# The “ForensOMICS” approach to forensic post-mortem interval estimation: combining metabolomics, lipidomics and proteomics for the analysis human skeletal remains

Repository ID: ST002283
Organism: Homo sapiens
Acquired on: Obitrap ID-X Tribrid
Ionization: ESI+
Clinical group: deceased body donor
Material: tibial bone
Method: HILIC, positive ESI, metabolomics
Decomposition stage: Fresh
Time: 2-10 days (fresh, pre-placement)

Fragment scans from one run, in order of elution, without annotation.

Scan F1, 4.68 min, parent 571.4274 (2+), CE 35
110.4603 (10), 132.6018 (10), 133.0854 (100), 134.0888 (15), 134.9023 (10), 142.5945 (12), 173.4636 (30), 177.1116 (74), 190.0693 (14), 199.1243 (19), 221.1382 (34), 226.1505 (17), 243.6519 (17), 270.6010 (15), 653.4187 (18), 766.5616 (18)

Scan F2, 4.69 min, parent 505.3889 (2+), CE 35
99.8759 (6), 104.4211 (7), 104.4655 (7), 108.3574 (7), 108.5240 (7), 115.5427 (8), 116.1131 (8), 117.1566 (7), 124.5124 (8), 128.0212 (8), 133.0854 (100), 136.7753 (10), 137.1047 (12), 173.4596 (22), 177.1113 (39), 199.1242 (12), 201.2448 (12), 217.4687 (10), 221.1378 (38), 269.4463 (12), 283.1735 (14), 324.4931 (15), 337.7568 (14), 340.7594 (12), 341.1447 (13), 362.2215 (39), 410.4581 (11), 459.2785 (16), 497.3771 (17), 549.5101 (14), 667.5855 (16), 696.4552 (17), 755.7922 (12), 832.4597 (12), 834.1957 (13)

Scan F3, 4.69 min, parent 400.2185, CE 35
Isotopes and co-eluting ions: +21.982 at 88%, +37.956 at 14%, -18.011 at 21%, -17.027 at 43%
70.0648 (100), 75.0390 (27), 86.0961 (93), 89.0593 (27), 94.1080 (31), 101.8623 (26), 181.1357 (30), 276.2193 (28)

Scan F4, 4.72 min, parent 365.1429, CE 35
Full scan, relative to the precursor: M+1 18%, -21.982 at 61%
70.0648 (10), 74.9044 (4), 98.0595 (14), 126.0545 (8), 168.8206 (4), 211.1069 (7), 239.1023 (9), 246.1244 (4), 251.7923 (4), 294.1620 (4), 347.1711 (5), 365.1429 (100)

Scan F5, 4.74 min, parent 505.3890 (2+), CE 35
102.0672 (13), 104.8777 (9), 109.3630 (9), 129.3384 (8), 133.0853 (74), 134.0890 (11), 136.0547 (10), 138.9671 (11), 158.1594 (10), 173.4598 (100), 177.1113 (38), 185.2446 (10), 195.0759 (13), 221.1378 (33), 227.3459 (13), 235.4429 (11), 280.5153 (17), 298.3572 (12), 313.2988 (12), 362.2223 (34), 372.6547 (12), 412.7622 (12), 432.8415 (13), 501.6930 (14), 507.0842 (12), 648.9675 (13), 681.0997 (14), 683.9295 (13)

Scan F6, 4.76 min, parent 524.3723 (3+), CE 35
133.0852 (48), 134.2473 (10), 153.8900 (12), 154.4789 (13), 173.4549 (35), 173.4642 (100), 177.1112 (22), 255.1148 (14), 276.5431 (15), 279.6511 (16), 331.0730 (15), 412.7429 (15), 439.2538 (15), 454.9102 (17), 507.4248 (70), 805.5417 (17), 1224.4355 (15)

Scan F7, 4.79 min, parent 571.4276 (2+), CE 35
107.6983 (8), 108.3804 (8), 109.3516 (10), 117.0903 (11), 133.0853 (100), 134.0891 (15), 164.2608 (11), 173.4617 (78), 177.1114 (48), 214.1348 (12), 218.5601 (14), 221.1376 (13), 221.6397 (17), 241.6353 (18), 247.7382 (13), 254.1618 (12), 355.0706 (14), 395.0429 (14), 427.8187 (13), 428.7625 (16), 546.8328 (16), 550.2581 (14), 563.4140 (20), 591.3557 (16), 840.2109 (15)

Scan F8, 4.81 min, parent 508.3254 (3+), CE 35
133.0853 (79), 142.4025 (15), 147.3390 (20), 147.3481 (23), 147.3575 (37), 147.3673 (26), 147.3768 (19), 150.9726 (14), 153.9733 (15), 161.1087 (15), 162.4049 (14), 168.9355 (16), 172.7666 (16), 173.4570 (24), 173.4641 (28), 177.1116 (43), 195.5748 (19), 200.4559 (19), 221.1377 (41), 227.7558 (18), 357.8685 (22), 402.8134 (21), 473.5701 (20), 487.3354 (20), 491.4283 (100), 1014.7078 (24)

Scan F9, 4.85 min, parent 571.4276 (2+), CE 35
109.8992 (10), 110.4820 (10), 116.2285 (10), 117.0905 (13), 133.0854 (100), 158.3912 (10), 173.4623 (26), 176.9874 (11), 177.1114 (47), 179.8582 (11), 218.3022 (12), 221.1378 (24), 229.6510 (13), 243.0034 (13), 243.1498 (13), 278.8354 (15), 318.2383 (15), 443.9531 (15), 450.9418 (14), 547.3351 (16), 548.9562 (15), 563.4146 (31), 563.9188 (18), 625.9991 (14), 949.7216 (15), 969.7588 (16)

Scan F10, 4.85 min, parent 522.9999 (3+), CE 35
133.0804 (20), 133.0855 (100), 141.0333 (17), 147.3444 (17), 147.3533 (36), 147.3625 (46), 147.3720 (23), 147.3811 (23), 148.5523 (17), 152.6921 (17), 173.4620 (45), 175.0697 (21), 177.1113 (52), 194.6366 (18), 199.1245 (30), 221.1370 (31), 234.1086 (21), 261.0118 (19), 290.1164 (20), 385.7766 (22), 404.6409 (19), 448.9196 (21), 492.7766 (24), 609.7921 (22), 1027.4714 (23), 1286.0100 (24)

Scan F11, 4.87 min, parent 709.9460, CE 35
87.0440 (20), 89.0599 (100), 133.0864 (61), 133.9985 (11), 170.0474 (10), 173.1464 (9), 177.1130 (30), 178.8484 (10), 221.1389 (20), 297.1257 (11), 301.9883 (11), 340.9703 (12), 345.9892 (10), 418.1014 (10), 463.5102 (10), 467.3181 (12), 664.4593 (15)

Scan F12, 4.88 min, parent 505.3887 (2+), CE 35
99.5978 (8), 102.0671 (9), 106.7232 (10), 109.9127 (10), 122.3070 (10), 131.0707 (13), 133.0854 (100), 134.6506 (12), 142.6817 (11), 142.9432 (11), 144.1479 (11), 147.1616 (12), 151.5285 (13), 155.0981 (14), 158.4341 (10), 171.6447 (13), 173.4626 (24), 173.4888 (14), 177.1115 (58), 199.1246 (27), 200.2906 (13), 216.3619 (15), 221.1374 (31), 250.7660 (15), 260.0005 (14), 362.2223 (38), 362.7233 (16), 395.9420 (17), 485.9057 (16), 547.3299 (25), 610.8875 (19), 721.2524 (16), 886.4485 (16)

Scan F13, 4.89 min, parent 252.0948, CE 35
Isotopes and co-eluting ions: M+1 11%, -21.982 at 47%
82.8791 (7), 140.8655 (7), 164.0452 (7), 187.7733 (7), 252.0948 (100)

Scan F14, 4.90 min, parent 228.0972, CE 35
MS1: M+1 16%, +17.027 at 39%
63.0631 (28), 72.0441 (66), 80.0492 (72), 100.0387 (57), 103.0539 (100), 107.0487 (65), 129.0654 (37), 131.0488 (60), 157.0598 (49), 160.8410 (30), 171.0751 (36), 179.8194 (34), 180.8226 (32)

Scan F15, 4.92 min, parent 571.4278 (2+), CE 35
107.9969 (9), 113.6262 (11), 117.0906 (21), 124.0799 (13), 124.4987 (12), 128.6934 (9), 133.0853 (100), 136.8776 (12), 144.7820 (12), 144.8866 (10), 173.4590 (61), 173.4665 (24), 177.1115 (59), 221.1374 (19), 221.6398 (14), 351.1639 (14), 428.7629 (24), 563.4171 (19), 698.9229 (15), 784.4822 (22)

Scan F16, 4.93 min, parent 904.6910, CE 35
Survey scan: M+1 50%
122.0893 (55), 285.8200 (80), 354.7552 (86), 492.9244 (94), 557.5758 (95), 702.4576 (98), 838.6563 (100), 900.8193 (94)

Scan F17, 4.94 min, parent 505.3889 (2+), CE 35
100.8982 (9), 104.3544 (10), 114.1903 (9), 115.3881 (9), 124.0806 (10), 133.0854 (100), 147.3163 (9), 147.3444 (17), 147.3544 (23), 147.3649 (19), 147.3737 (20), 147.3829 (11), 152.6199 (11), 171.4284 (11), 173.4592 (20), 177.1115 (53), 182.6926 (11), 193.8867 (12), 199.1242 (20), 202.9538 (12), 221.1374 (20), 230.2760 (12), 265.1627 (13), 277.5287 (13), 279.5811 (12), 290.8539 (13), 362.2221 (47), 370.7361 (14), 381.1387 (12), 402.6466 (12), 413.0448 (13), 496.8754 (20), 503.3033 (15), 520.0926 (13), 531.6752 (15), 946.6345 (13)

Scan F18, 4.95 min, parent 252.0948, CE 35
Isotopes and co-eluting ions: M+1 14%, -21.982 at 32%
55.9319 (5), 107.8468 (5), 120.0133 (5), 210.8763 (6), 222.0837 (7), 234.0848 (8), 252.0948 (100)

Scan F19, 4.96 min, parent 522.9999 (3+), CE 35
133.0854 (60), 134.8250 (8), 140.4368 (9), 147.0002 (9), 151.1484 (9), 154.2344 (9), 159.3438 (8), 173.4606 (100), 177.1118 (28), 184.5777 (11), 194.3964 (9), 199.1246 (18), 240.1116 (10), 267.0829 (12), 285.9020 (12), 326.9239 (12), 488.9169 (12), 507.5462 (13), 544.4078 (10), 632.6697 (10), 1045.9777 (11), 1138.7089 (12), 1231.4402 (11)

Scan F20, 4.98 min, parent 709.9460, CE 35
87.0443 (30), 89.0600 (100), 111.8880 (10), 117.0912 (9), 133.0812 (15), 133.0865 (45), 177.1124 (22), 180.8463 (9), 182.1429 (8), 220.8214 (12), 274.3088 (9), 312.1883 (10), 328.0829 (10), 357.3916 (8), 386.3199 (9), 440.2076 (11), 468.7130 (8), 495.2680 (12), 496.2708 (14), 608.3953 (15), 646.4618 (11), 664.4604 (16), 703.1748 (9)

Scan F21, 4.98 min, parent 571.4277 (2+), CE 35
111.0012 (6), 117.4060 (6), 125.7077 (6), 133.0853 (79), 134.0888 (13), 136.2087 (8), 138.4665 (7), 162.4983 (8), 173.4602 (100), 176.6971 (11), 177.1113 (28), 221.1379 (16), 224.9747 (8), 267.5839 (11), 274.1785 (9), 277.6862 (9), 515.9091 (9), 717.6918 (11), 741.4725 (16), 1006.9755 (10)

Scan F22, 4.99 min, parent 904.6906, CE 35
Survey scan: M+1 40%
97.0567 (36), 133.0000 (46), 141.0312 (48), 317.1122 (59), 472.7614 (73), 473.4049 (63), 888.6674 (100)

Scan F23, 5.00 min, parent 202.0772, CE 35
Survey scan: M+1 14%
53.9222 (4), 88.0388 (4), 156.1378 (14), 202.0769 (100)

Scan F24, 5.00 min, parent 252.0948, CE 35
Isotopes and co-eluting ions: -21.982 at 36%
68.0340 (26), 70.0648 (100), 87.0438 (46), 203.9055 (28), 224.0646 (29), 227.9062 (35), 243.0304 (30)

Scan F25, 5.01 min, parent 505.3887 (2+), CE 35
101.8270 (10), 105.5851 (9), 113.5023 (10), 115.1892 (10), 125.1257 (12), 133.0853 (100), 137.9773 (13), 139.9293 (14), 144.7982 (15), 151.1438 (14), 155.0983 (20), 170.4111 (14), 173.4555 (60), 173.4658 (80), 177.1113 (69), 188.3880 (14), 193.0658 (18), 194.9722 (16), 200.0214 (14), 221.1378 (46), 242.2713 (17), 243.1503 (21), 285.8980 (17), 289.6294 (15), 362.2211 (46), 444.2488 (18), 459.2821 (26), 479.2838 (19), 503.3043 (21), 591.3572 (29), 772.6144 (21)

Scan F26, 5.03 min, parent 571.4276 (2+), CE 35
117.0905 (19), 121.6899 (9), 124.5087 (11), 126.8032 (10), 133.0853 (100), 135.5016 (10), 168.7681 (11), 171.4250 (11), 173.4567 (22), 173.4651 (22), 177.1115 (35), 202.2080 (14), 208.6153 (13), 221.1377 (27), 243.6534 (13), 257.8180 (13), 316.4402 (14), 341.3408 (14), 344.9307 (16), 417.7369 (15), 428.2603 (18), 514.2257 (27), 591.3623 (16), 949.7216 (19)

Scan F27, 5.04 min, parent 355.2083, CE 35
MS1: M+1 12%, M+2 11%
63.9962 (74), 67.0162 (100), 70.0648 (74), 221.0609 (71), 249.0557 (85), 261.3220 (72), 300.1410 (87), 312.0291 (71)

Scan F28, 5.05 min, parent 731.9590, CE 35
87.0443 (42), 89.0599 (100), 90.0636 (13), 97.0841 (10), 133.0863 (64), 134.0900 (12), 177.1122 (27), 464.0152 (10), 601.0609 (12)

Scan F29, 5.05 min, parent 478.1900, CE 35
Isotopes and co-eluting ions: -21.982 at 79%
89.0591 (2), 218.9239 (2), 262.1315 (2), 280.1256 (6), 361.1473 (7), 478.1895 (100)

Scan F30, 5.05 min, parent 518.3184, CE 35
75.9362 (76), 85.0308 (77), 89.0591 (90), 108.8832 (81), 110.0986 (72), 111.8942 (60), 133.0857 (100), 140.0704 (74), 157.0722 (92), 221.9952 (66), 246.2214 (84), 250.7822 (85), 280.2381 (72), 336.1667 (70), 509.7253 (64)

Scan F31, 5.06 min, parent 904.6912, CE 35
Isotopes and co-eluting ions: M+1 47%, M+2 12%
94.9428 (31), 102.0603 (39), 117.0902 (58), 120.8749 (54), 127.9685 (47), 133.0853 (100), 161.1165 (53), 278.0518 (65), 342.3434 (94), 399.8076 (77), 456.0085 (74), 648.3434 (79), 707.6002 (65)

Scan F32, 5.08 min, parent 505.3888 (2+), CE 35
99.5804 (4), 102.0671 (5), 105.3315 (4), 117.0902 (6), 117.8214 (5), 133.0853 (52), 134.0886 (5), 143.1396 (6), 160.9669 (6), 173.1062 (6), 173.4614 (100), 177.1116 (18), 189.7291 (7), 199.1243 (8), 221.1376 (23), 242.6630 (7), 256.2699 (6), 362.2209 (18), 450.7828 (7), 472.7905 (8), 478.7035 (7), 503.3056 (8), 547.3331 (9), 608.3836 (8), 635.3792 (9), 652.4103 (9)

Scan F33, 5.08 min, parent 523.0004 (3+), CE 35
133.0852 (60), 156.0660 (10), 173.4595 (100), 173.4697 (21), 177.1117 (22), 185.3915 (12), 196.9328 (11), 199.1239 (14), 204.7316 (11), 241.0143 (12), 328.7256 (13), 355.7068 (13), 365.4742 (12), 374.5118 (13), 401.3010 (13), 449.4144 (13), 676.6752 (14), 948.8412 (14), 1162.5889 (18)

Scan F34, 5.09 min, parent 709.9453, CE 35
87.0443 (36), 89.0599 (100), 90.1091 (10), 116.0723 (10), 129.8825 (9), 133.0864 (80), 136.9073 (10), 177.1129 (38), 186.9570 (11), 212.1335 (11), 221.1388 (16), 225.2697 (10), 239.0245 (10), 241.0889 (10), 264.8521 (10), 347.3091 (9)

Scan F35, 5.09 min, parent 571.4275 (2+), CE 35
111.6396 (12), 112.0021 (12), 117.0904 (17), 123.4168 (11), 133.0854 (100), 134.0888 (20), 136.1048 (11), 147.3085 (13), 147.3355 (17), 147.3452 (19), 147.3549 (35), 147.3655 (21), 147.3748 (19), 147.3837 (18), 147.6997 (14), 150.8039 (14), 155.5885 (15), 173.4579 (29), 173.4645 (17), 174.0465 (12), 177.1114 (55), 189.1326 (14), 195.6612 (13), 210.5817 (15), 221.1376 (26), 243.1501 (16), 347.3041 (18), 389.7785 (16), 405.2119 (19), 428.7623 (58), 456.5518 (19), 514.2256 (91), 563.4138 (19), 725.1265 (17), 903.6540 (17)

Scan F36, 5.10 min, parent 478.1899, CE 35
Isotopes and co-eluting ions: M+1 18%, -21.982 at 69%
78.9481 (2), 89.0591 (2), 93.0145 (1), 96.8850 (1), 121.8769 (2), 147.1446 (1), 219.8884 (1), 241.7864 (1), 280.1263 (4), 337.1463 (3), 361.1470 (5), 376.6838 (2), 393.2387 (2), 410.9269 (2), 478.1895 (100)

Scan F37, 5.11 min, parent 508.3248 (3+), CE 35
129.4683 (24), 133.0853 (97), 134.2339 (21), 135.5119 (20), 141.7388 (19), 147.3729 (24), 170.0430 (35), 173.4569 (95), 173.4659 (61), 177.1115 (89), 268.6010 (27), 299.4261 (30), 331.8423 (33), 361.2385 (33), 491.4287 (100), 758.7605 (29), 1040.1418 (30), 1240.9110 (37), 1380.2612 (34)

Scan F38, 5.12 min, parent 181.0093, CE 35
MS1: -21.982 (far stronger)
63.9990 (65), 112.8882 (56), 148.9480 (65), 168.1588 (58), 181.0093 (100)

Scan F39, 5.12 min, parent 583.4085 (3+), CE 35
173.4615 (100), 185.9791 (9), 221.1379 (10), 221.2966 (12), 238.8137 (13), 310.2440 (10), 834.0231 (12), 1061.3654 (11), 1356.3015 (12)

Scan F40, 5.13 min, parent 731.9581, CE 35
87.0440 (21), 89.0599 (100), 133.0863 (57), 171.8529 (14), 177.1131 (21), 518.6002 (13)
